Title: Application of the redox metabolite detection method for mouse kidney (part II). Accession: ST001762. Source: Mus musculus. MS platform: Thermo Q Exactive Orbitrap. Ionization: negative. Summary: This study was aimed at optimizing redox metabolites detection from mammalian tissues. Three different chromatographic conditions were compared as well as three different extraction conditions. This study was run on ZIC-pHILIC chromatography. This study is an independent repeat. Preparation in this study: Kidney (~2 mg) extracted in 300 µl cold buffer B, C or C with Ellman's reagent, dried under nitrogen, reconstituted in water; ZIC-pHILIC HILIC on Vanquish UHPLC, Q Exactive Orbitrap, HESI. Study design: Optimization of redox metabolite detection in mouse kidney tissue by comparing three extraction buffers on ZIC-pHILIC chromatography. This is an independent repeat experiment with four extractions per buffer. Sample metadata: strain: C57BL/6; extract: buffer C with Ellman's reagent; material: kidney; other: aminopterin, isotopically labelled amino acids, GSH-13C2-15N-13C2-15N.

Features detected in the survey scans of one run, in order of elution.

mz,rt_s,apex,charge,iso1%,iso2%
229.156,147,8.5e5,1,14,-
392.102,147,8.1e5,2,34,-
149.061,147,7.3e5,-,-,-
500.657,147,6.9e5,-,-,-
236.093,147,6.8e5,-,-,-
141.983,147,6.1e5,-,-,-
381.543,147,5.5e5,-,-,-
179.065,147,5.4e5,-,-,-
344.537,147,5.3e5,2,38,-
381.124,147,5.3e5,1,21,-
234.696,147,5.0e5,-,-,-
112.986,147,4.5e5,-,-,-
160.077,147,4.3e5,-,-,-
487.650,147,4.2e5,-,-,-
513.161,147,4.2e5,-,-,-
168.012,147,3.9e5,-,-,-
185.118,147,3.9e5,-,-,-
382.551,147,3.4e5,-,-,-
315.023,147,3.3e5,-,-,-
397.070,147,3.3e5,1,26,28
372.547,147,3.2e5,-,-,-
387.203,147,3.2e5,1,36,-
384.596,147,3.1e5,-,-,-
638.088,147,3.0e5,1,18,47
514.166,147,3.0e5,-,-,-
273.171,147,2.9e5,-,-,-
515.175,147,2.8e5,2,66,-
330.193,147,2.7e5,-,-,-
226.028,147,2.7e5,-,-,-
499.650,147,2.6e5,-,-,-
143.980,147,2.6e5,-,-,-
277.029,147,2.6e5,-,-,-
524.657,147,2.5e5,-,-,-
436.079,147,2.4e5,1,30,44
314.253,147,2.3e5,-,-,-
241.145,147,2.2e5,-,-,-
536.657,147,2.2e5,-,-,-
212.093,147,2.1e5,-,-,-
419.617,147,2.1e5,2,56,-
135.056,147,2.0e5,-,-,-
270.054,147,1.9e5,-,-,-
151.001,147,1.9e5,-,-,-
322.779,147,1.8e5,-,-,-
444.088,147,1.8e5,-,-,-
501.159,147,1.7e5,-,-,-
646.988,147,1.7e5,-,-,-
270.171,147,1.6e5,-,-,-
373.224,147,1.6e5,-,-,-
512.658,147,1.6e5,-,-,-
485.634,147,1.5e5,-,-,-
229.959,147,1.5e5,-,-,-
330.203,147,1.4e5,-,-,-
243.160,147,1.3e5,-,-,-
652.103,147,1.3e5,-,-,-
480.975,147,1.3e5,-,-,-
335.171,147,1.3e5,-,-,-
228.025,147,1.3e5,-,-,-
313.435,147,1.2e5,-,-,-
407.281,147,1.2e5,-,-,-
420.625,147,1.2e5,-,-,-
314.107,147,1.1e5,3,91,-
238.128,147,1.1e5,-,-,-
438.098,147,1.1e5,-,-,-
379.246,147,1.1e5,-,-,-
300.193,147,1.1e5,-,-,-
473.634,147,1.1e5,-,-,-
416.065,147,1.1e5,-,-,-
347.135,147,1.0e5,-,-,-
342.988,147,9.5e4,-,-,-
233.095,148,3.3e5,-,-,-
486.642,148,3.0e5,2,51,-
202.109,149,8.5e5,-,-,-
264.043,149,4.1e5,1,14,33
285.218,149,3.4e5,-,-,-
332.208,149,1.3e5,-,-,-
247.072,149,1.2e5,-,-,-
304.091,149,9.8e4,-,-,-
276.165,150,1.1e6,2,32,-
553.338,150,2.8e5,-,-,-
377.588,150,1.6e5,2,44,-
238.064,152,2.0e5,-,-,-
845.579,152,1.7e5,-,-,-
488.152,152,1.6e5,-,-,-
847.595,152,1.2e5,-,-,-
746.516,152,1.2e5,-,-,-
121.998,152,1.1e5,-,-,-
267.160,152,9.8e4,-,-,-
138.986,153,2.6e5,-,-,-
426.200,153,1.9e5,1,29,-
650.191,153,1.7e5,1,33,-
219.096,155,2.2e5,-,-,-
446.016,155,1.5e5,-,-,-
255.366,155,1.5e5,-,-,-
103.999,155,1.4e5,-,-,-
194.576,155,1.2e5,-,-,-
148.044,155,1.1e5,-,-,-
200.002,155,1.1e5,-,-,-
116.929,155,1.1e5,-,-,-
235.091,156,2.3e5,-,-,-
93.035,156,2.0e5,-,-,-
